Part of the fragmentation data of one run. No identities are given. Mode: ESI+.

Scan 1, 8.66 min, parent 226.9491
90.9770; I=10000 | 104.0483; I=681 | 105.0333; I=681 | 117.9650; I=782 | 126.0377; I=681 | 143.0558; I=782 | 146.0901; I=748 | 158.9394; I=850 | 158.9648; I=5137 | 159.9727; I=952 | 161.9672; I=986 | 179.9794; I=681 | 184.0873; I=681 | 184.9859; I=1021

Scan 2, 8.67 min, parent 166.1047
81.0441; I=243 | 83.0591; I=653 | 84.0462; I=409 | 107.0619; I=358 | 121.9733; I=294 | 122.0807; I=460 | 124.0872; I=10000 | 125.0344; I=269 | 125.0742; I=2404 | 127.0535; I=448 | 148.0879; I=895 | 149.0744; I=294 | 149.0909; I=371 | 150.0778; I=307

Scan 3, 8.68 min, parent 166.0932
81.0417; I=321 | 83.0618; I=573 | 85.0421; I=222 | 107.0620; I=306 | 110.9702; I=344 | 124.0269; I=222 | 124.0873; I=10000 | 125.0911; I=856 | 138.1036; I=283 | 148.0880; I=917

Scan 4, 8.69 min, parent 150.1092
82.9453; I=10000 | 91.0626; I=5833 | 105.0328; I=5622 | 108.0556; I=6665 | 109.0754; I=4163 | 110.0216; I=6455 | 110.0824; I=8327 | 123.0912; I=3749 | 133.0618; I=7288 | 134.0618; I=7914 | 137.0953; I=3749

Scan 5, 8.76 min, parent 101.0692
82.9379; I=256 | 83.0861; I=1523 | 97.0308; I=400 | 101.0699; I=10000

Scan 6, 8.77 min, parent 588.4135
81.0272; I=4407 | 117.0886; I=10000 | 184.8890; I=7862 | 187.1343; I=6193 | 195.9673; I=4288 | 213.9879; I=3810 | 215.1566; I=7262 | 233.1723; I=5715 | 242.8547; I=4407 | 247.8227; I=7620 | 273.1889; I=5239 | 337.1006; I=5239 | 447.3119; I=4882 | 585.4841; I=8692

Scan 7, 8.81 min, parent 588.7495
81.0316; I=7605 | 117.0908; I=10000 | 184.8885; I=5867 | 215.1438; I=8149 | 216.1467; I=5435 | 244.1683; I=9237 | 247.8316; I=5653 | 313.1942; I=5435 | 315.1765; I=5653 | 331.2020; I=5979 | 389.2570; I=5541 | 426.9075; I=6848 | 585.4724; I=6523 | 586.4824; I=7280

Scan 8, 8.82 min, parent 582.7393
101.0704; I=3596 | 117.0916; I=9660 | 175.1322; I=4383 | 184.8891; I=6516 | 186.1200; I=10000 | 193.1173; I=3708 | 206.1360; I=3821 | 215.1409; I=4946 | 264.2664; I=4383 | 267.1817; I=4718 | 337.1042; I=5729 | 545.3951; I=4383 | 562.5215; I=4157 | 579.8884; I=4157

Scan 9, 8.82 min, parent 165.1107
83.0600; I=611 | 96.0542; I=248 | 121.0764; I=257 | 124.0872; I=10000 | 125.0706; I=336 | 125.0857; I=663 | 126.0799; I=310 | 127.0764; I=221 | 143.0714; I=221 | 147.0920; I=566 | 148.0674; I=301 | 148.0883; I=1478 | 149.0907; I=434 | 165.1118; I=5732

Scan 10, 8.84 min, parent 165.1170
83.0626; I=730 | 107.0612; I=873 | 123.0384; I=365 | 123.0904; I=1619 | 124.0496; I=365 | 124.0864; I=10000 | 125.0704; I=1365 | 125.0914; I=889 | 146.0930; I=492 | 147.0934; I=492 | 148.0605; I=460 | 148.0868; I=1412 | 149.0648; I=428 | 149.0877; I=365

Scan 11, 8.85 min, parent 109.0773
83.0606; I=526 | 87.0026; I=778 | 93.0721; I=847 | 109.0760; I=10000

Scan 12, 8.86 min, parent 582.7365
81.0313; I=10000 | 87.0446; I=4157 | 184.8904; I=6884 | 186.1233; I=4415 | 215.1490; I=6754 | 252.8727; I=5196 | 267.8478; I=3896 | 276.9409; I=4027 | 295.1279; I=6104 | 349.2507; I=3896 | 389.2473; I=4935 | 534.1620; I=3896 | 561.3544; I=5846 | 564.5549; I=4157

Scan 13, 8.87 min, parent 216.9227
80.9455; I=8914 | 90.9758; I=10000 | 118.0650; I=5218 | 124.0853; I=6743 | 134.0704; I=5436 | 134.0981; I=7607 | 153.0896; I=5218 | 175.0932; I=5871 | 175.1245; I=4564 | 186.1040; I=5000 | 198.0490; I=5871 | 199.1082; I=5436 | 200.1034; I=4347 | 215.0943; I=5436

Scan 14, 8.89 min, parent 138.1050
82.0643; I=909 | 97.0736; I=590 | 111.0854; I=442 | 120.0493; I=811 | 120.0832; I=836 | 122.0685; I=491 | 138.1029; I=10000

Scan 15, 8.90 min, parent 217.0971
80.9490; I=8366 | 90.9761; I=4693 | 148.0432; I=3876 | 175.0923; I=4693 | 176.1147; I=10000 | 178.0642; I=4693 | 192.9704; I=6323

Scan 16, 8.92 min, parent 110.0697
88.0046; I=1980 | 93.0464; I=420 | 97.0092; I=1120 | 101.9522; I=380 | 106.0145; I=2759 | 110.0706; I=10000

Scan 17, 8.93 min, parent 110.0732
106.0133; I=2188 | 107.0113; I=598 | 110.0701; I=10000

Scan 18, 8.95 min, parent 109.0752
99.5118; I=570 | 109.0763; I=10000

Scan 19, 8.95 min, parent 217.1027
80.9480; I=1605 | 90.9708; I=367 | 135.0528; I=348 | 136.0932; I=967 | 148.0797; I=348 | 159.1069; I=774 | 174.0994; I=793 | 177.1139; I=367 | 178.9715; I=445 | 189.1148; I=580 | 215.0509; I=503 | 217.1036; I=10000

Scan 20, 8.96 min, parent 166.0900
81.0437; I=267 | 83.0616; I=569 | 84.0459; I=489 | 98.9867; I=320 | 107.0605; I=302 | 123.0831; I=338 | 124.0446; I=284 | 124.0862; I=10000 | 125.0708; I=1093 | 125.1230; I=302 | 148.0854; I=924 | 149.0820; I=284 | 150.0611; I=356 | 161.1765; I=320

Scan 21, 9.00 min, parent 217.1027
80.9451; I=1024 | 90.9756; I=351 | 111.0839; I=468 | 134.0755; I=278 | 135.0895; I=366 | 158.9624; I=278 | 159.0936; I=351 | 170.1572; I=395 | 174.0662; I=292 | 176.1446; I=278 | 199.0813; I=482 | 217.1046; I=10000

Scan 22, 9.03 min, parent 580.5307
87.0435; I=10000 | 175.1392; I=3958 | 226.9431; I=5000 | 236.2355; I=4167 | 266.9519; I=3750 | 282.2814; I=4270 | 311.3191; I=3750 | 331.9547; I=4375 | 399.9356; I=4062 | 535.5504; I=3750 | 535.9017; I=4375 | 562.5213; I=3750 | 563.5178; I=5938 | 577.2968; I=4895

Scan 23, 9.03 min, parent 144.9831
121.9656; I=10000 | 123.9648; I=227 | 131.9610; I=1039 | 144.9818; I=3008

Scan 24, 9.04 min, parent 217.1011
80.9476; I=1188 | 90.9775; I=479 | 148.9406; I=375 | 161.0717; I=500 | 176.1146; I=583 | 184.0860; I=458 | 198.1195; I=354 | 199.0833; I=667 | 200.1223; I=500 | 215.1188; I=604 | 217.1039; I=10000

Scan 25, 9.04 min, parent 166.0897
83.0581; I=338 | 84.0443; I=406 | 107.0603; I=300 | 120.0773; I=512 | 122.0594; I=251 | 123.0897; I=251 | 124.0857; I=10000 | 125.0781; I=677 | 138.1263; I=290 | 148.0878; I=1528 | 149.0770; I=512 | 150.0706; I=367

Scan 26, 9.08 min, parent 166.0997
83.0583; I=344 | 84.0294; I=216 | 84.0435; I=248 | 107.0064; I=191 | 107.0573; I=305 | 108.0601; I=166 | 123.0933; I=235 | 124.0861; I=7358 | 125.0819; I=713 | 125.1058; I=376 | 126.1011; I=274 | 148.0867; I=834 | 166.0973; I=10000

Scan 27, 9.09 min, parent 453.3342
83.0894; I=701 | 143.1055; I=584 | 162.9917; I=662 | 186.9944; I=992 | 187.0374; I=5098 | 188.0431; I=1168 | 205.0808; I=720 | 216.9194; I=739 | 218.0861; I=584 | 255.0897; I=623 | 284.8129; I=642 | 422.2195; I=584 | 451.2576; I=1595 | 453.3322; I=10000

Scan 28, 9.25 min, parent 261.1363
90.9754; I=10000 | 122.0154; I=2309 | 126.0263; I=7256 | 147.0907; I=2637 | 158.9675; I=3298 | 171.0994; I=2419 | 177.1445; I=2419 | 202.0598; I=2199 | 240.0127; I=2637

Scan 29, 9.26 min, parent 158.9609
90.9765; I=10000 | 99.0940; I=475 | 108.9860; I=422 | 130.9796; I=554 | 157.0644; I=634

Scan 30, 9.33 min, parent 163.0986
96.0660; I=1044 | 105.0332; I=3906 | 107.0619; I=1077 | 117.9829; I=909 | 118.0685; I=1077 | 120.9272; I=741 | 123.0990; I=909 | 124.0843; I=1010 | 126.9652; I=640 | 135.0801; I=573 | 147.0680; I=640 | 163.0958; I=10000

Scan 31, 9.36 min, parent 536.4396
121.0976; I=1191 | 169.1028; I=1426 | 171.1204; I=1915 | 175.1466; I=1285 | 197.1306; I=1823 | 203.1835; I=1262 | 209.1297; I=1401 | 267.2090; I=1191 | 295.1552; I=1636 | 299.3028; I=1426 | 444.3790; I=5933 | 445.3816; I=1262 | 518.4973; I=3318 | 536.4355; I=10000

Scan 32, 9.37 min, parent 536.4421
90.9764; I=1241 | 107.0872; I=865 | 119.0916; I=846 | 157.1109; I=1034 | 177.1658; I=1278 | 204.1761; I=883 | 237.1137; I=996 | 262.2539; I=1222 | 444.2469; I=883 | 444.3729; I=3027 | 445.3819; I=2388 | 500.4728; I=977 | 519.4838; I=921 | 536.4385; I=10000

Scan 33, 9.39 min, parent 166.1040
83.0607; I=336 | 84.0433; I=501 | 107.0590; I=350 | 124.0867; I=10000 | 125.0698; I=947 | 125.0886; I=522 | 148.0862; I=432

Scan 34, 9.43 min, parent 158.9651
90.9518; I=322 | 90.9773; I=10000 | 142.0301; I=417

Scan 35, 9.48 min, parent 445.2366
101.0700; I=526 | 119.0829; I=392 | 184.8730; I=358 | 255.1141; I=649 | 259.0323; I=784 | 274.8819; I=370 | 295.1625; I=358 | 327.2061; I=448 | 345.1836; I=493 | 389.1693; I=560 | 443.2376; I=459 | 443.3027; I=1926 | 443.3319; I=4624 | 445.2337; I=10000

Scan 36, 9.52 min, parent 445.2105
179.0689; I=1690 | 193.0819; I=966 | 234.1660; I=1069 | 252.1077; I=1069 | 255.1330; I=1241 | 259.0284; I=1310 | 315.0953; I=1897 | 333.1096; I=1449 | 345.1708; I=931 | 383.2476; I=862 | 389.1671; I=2173 | 399.2314; I=1552 | 442.3959; I=1069 | 443.3309; I=10000

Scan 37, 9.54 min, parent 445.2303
81.0349; I=405 | 177.0292; I=384 | 179.0678; I=612 | 243.9379; I=415 | 259.0354; I=467 | 287.1044; I=384 | 333.1125; I=789 | 389.1709; I=674 | 435.1439; I=405 | 443.0832; I=467 | 443.2271; I=944 | 443.2714; I=602 | 443.3391; I=2345 | 445.2367; I=10000

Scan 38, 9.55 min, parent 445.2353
87.9762; I=399 | 90.9804; I=696 | 101.0752; I=582 | 216.9233; I=388 | 237.1089; I=582 | 259.0339; I=571 | 315.0892; I=1130 | 331.9398; I=388 | 389.1697; I=959 | 399.2371; I=1005 | 443.2254; I=1541 | 443.2659; I=651 | 443.3369; I=4851 | 445.2397; I=10000

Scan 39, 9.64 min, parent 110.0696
82.0657; I=411 | 108.5205; I=873 | 110.0712; I=10000

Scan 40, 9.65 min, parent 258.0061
87.9780; I=2213 | 90.9766; I=10000 | 104.0082; I=929 | 105.0049; I=474 | 120.9882; I=692 | 123.0440; I=474 | 126.0278; I=474 | 145.0031; I=672 | 178.0010; I=514 | 189.0109; I=613 | 190.0199; I=2155 | 190.9729; I=533 | 191.0296; I=533 | 199.0581; I=672

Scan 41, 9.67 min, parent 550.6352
87.0446; I=1238 | 225.0415; I=701 | 234.1466; I=958 | 258.0252; I=1332 | 259.0000; I=841 | 347.2019; I=934 | 365.1428; I=724 | 368.9436; I=934 | 387.1095; I=701 | 414.8130; I=818 | 460.3675; I=771 | 493.2713; I=724 | 547.4293; I=1238 | 550.6277; I=10000

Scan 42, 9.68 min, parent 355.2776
80.9499; I=897 | 82.9454; I=2085 | 97.1000; I=634 | 148.0506; I=765 | 175.1408; I=739 | 209.0815; I=712 | 216.9202; I=686 | 219.0453; I=739 | 226.9596; I=1108 | 229.1621; I=686 | 273.1524; I=660 | 353.1949; I=1029 | 353.2581; I=1531 | 355.2813; I=10000

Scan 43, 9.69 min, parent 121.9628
79.0527; I=757 | 80.9406; I=757 | 83.0614; I=356 | 111.9428; I=490 | 117.0120; I=512 | 121.9657; I=10000

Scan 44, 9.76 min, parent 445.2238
101.0675; I=1279 | 171.0692; I=1325 | 199.0616; I=1370 | 215.1193; I=1325 | 249.2216; I=2055 | 331.9343; I=1781 | 333.1006; I=1643 | 334.1042; I=2055 | 389.1697; I=2421 | 401.2344; I=1553 | 442.7278; I=1643 | 443.2318; I=2101 | 443.2751; I=3835 | 443.3340; I=10000

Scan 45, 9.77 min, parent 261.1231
90.9776; I=10000 | 121.0999; I=4249 | 123.0779; I=2500 | 126.0225; I=1999 | 176.1206; I=4249 | 191.1018; I=2874 | 203.0837; I=3623 | 205.0608; I=1999 | 214.1391; I=1999 | 234.0823; I=3499 | 235.1998; I=4873 | 243.1089; I=3125 | 245.1585; I=2500

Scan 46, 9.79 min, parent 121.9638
80.9426; I=305 | 82.0663; I=523 | 95.0582; I=320 | 107.0624; I=349 | 121.9654; I=10000

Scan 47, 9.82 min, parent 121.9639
81.0561; I=332 | 121.9663; I=10000

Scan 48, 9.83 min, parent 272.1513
76.0803; I=977 | 135.0020; I=1108 | 148.0870; I=1368 | 189.1151; I=1400 | 206.1245; I=1238 | 213.0111; I=782 | 216.9841; I=814 | 228.1023; I=1042 | 230.0836; I=1075 | 230.1408; I=3093 | 231.1326; I=1335 | 249.0294; I=749 | 270.2758; I=1824 | 272.1497; I=10000

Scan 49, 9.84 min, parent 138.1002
82.0891; I=886 | 83.0601; I=394 | 96.0819; I=374 | 112.0899; I=374 | 120.0481; I=354 | 138.1022; I=10000

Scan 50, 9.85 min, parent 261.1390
90.9766; I=10000 | 125.0316; I=8644 | 126.0224; I=8644 | 161.1104; I=8376 | 189.0848; I=7025 | 189.1134; I=5401 | 195.9719; I=9456 | 201.0928; I=5401 | 203.1091; I=5674 | 204.0755; I=6213 | 216.1420; I=4862 | 218.1269; I=5946 | 220.1708; I=5134 | 223.0985; I=6485

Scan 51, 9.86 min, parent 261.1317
90.9753; I=913 | 126.0278; I=1857 | 158.9692; I=389 | 189.1027; I=464 | 191.9019; I=299 | 193.0060; I=299 | 202.1130; I=359 | 215.1293; I=269 | 261.1311; I=10000

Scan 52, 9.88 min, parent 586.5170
110.1023; I=692 | 144.1177; I=859 | 162.9341; I=764 | 191.1232; I=811 | 234.7700; I=836 | 269.0182; I=764 | 331.9500; I=764 | 477.4861; I=740 | 494.9096; I=1026 | 496.8811; I=978 | 582.0002; I=1098 | 583.1735; I=716 | 583.3713; I=2004 | 586.5237; I=10000

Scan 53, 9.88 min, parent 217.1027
80.9481; I=1482 | 90.9755; I=1674 | 122.0767; I=247 | 132.0557; I=302 | 135.0029; I=411 | 135.0448; I=288 | 148.0043; I=247 | 157.0227; I=343 | 160.0856; I=480 | 163.0741; I=343 | 173.9865; I=288 | 175.1232; I=343 | 176.0983; I=302 | 217.1046; I=10000

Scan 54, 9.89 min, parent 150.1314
80.9340; I=3605 | 80.9497; I=10000 | 91.0514; I=4260 | 92.0441; I=3277 | 108.0583; I=2622 | 109.0748; I=2949 | 122.0854; I=4098 | 123.0529; I=2622 | 123.0885; I=3770 | 124.0903; I=3605 | 133.0731; I=4426 | 134.0699; I=4098 | 135.0581; I=2949

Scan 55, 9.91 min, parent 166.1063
83.0607; I=528 | 107.0592; I=459 | 108.0774; I=286 | 120.0820; I=277 | 123.9850; I=216 | 124.0868; I=10000 | 125.0852; I=641 | 148.0855; I=1515 | 149.0820; I=225 | 152.0078; I=260

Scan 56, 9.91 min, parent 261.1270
90.9770; I=2629 | 91.9780; I=544 | 126.0299; I=839 | 131.0820; I=499 | 133.1054; I=499 | 158.9543; I=839 | 202.0957; I=726 | 215.9951; I=499 | 216.1347; I=499 | 217.1516; I=703 | 221.1382; I=522 | 245.1155; I=522 | 259.2119; I=635 | 261.1280; I=10000

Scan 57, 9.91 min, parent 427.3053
90.9761; I=1609 | 169.0391; I=467 | 199.0046; I=432 | 209.1217; I=502 | 226.9593; I=1454 | 239.1058; I=484 | 253.0982; I=536 | 255.0734; I=450 | 281.0227; I=467 | 298.3480; I=484 | 313.2177; I=554 | 358.9639; I=831 | 425.2205; I=709 | 427.3012; I=10000

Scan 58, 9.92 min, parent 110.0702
106.0140; I=2327 | 110.0704; I=10000

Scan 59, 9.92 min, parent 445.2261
123.0437; I=1243 | 158.9632; I=829 | 165.0866; I=803 | 179.0648; I=1813 | 263.9496; I=829 | 313.1678; I=803 | 315.1025; I=881 | 331.9482; I=1528 | 348.1842; I=1165 | 399.2401; I=1140 | 442.2562; I=1036 | 443.2295; I=1968 | 443.2867; I=1243 | 443.3312; I=10000

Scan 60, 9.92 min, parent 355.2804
97.0581; I=652 | 123.0403; I=522 | 128.1500; I=522 | 194.0685; I=609 | 210.9405; I=674 | 218.9104; I=478 | 221.1216; I=696 | 230.1237; I=630 | 251.1191; I=457 | 287.1765; I=478 | 340.1109; I=500 | 353.1728; I=1218 | 353.2730; I=696 | 355.2793; I=10000

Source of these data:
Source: Homo sapiens
Acquired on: impact
Method: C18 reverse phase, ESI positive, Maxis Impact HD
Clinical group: healthy
Extract: ethanol-water (9:1)
Time: day 12
Material: feces
Dataset: Malawi Legume Study
Tags: Stool, metabolomics
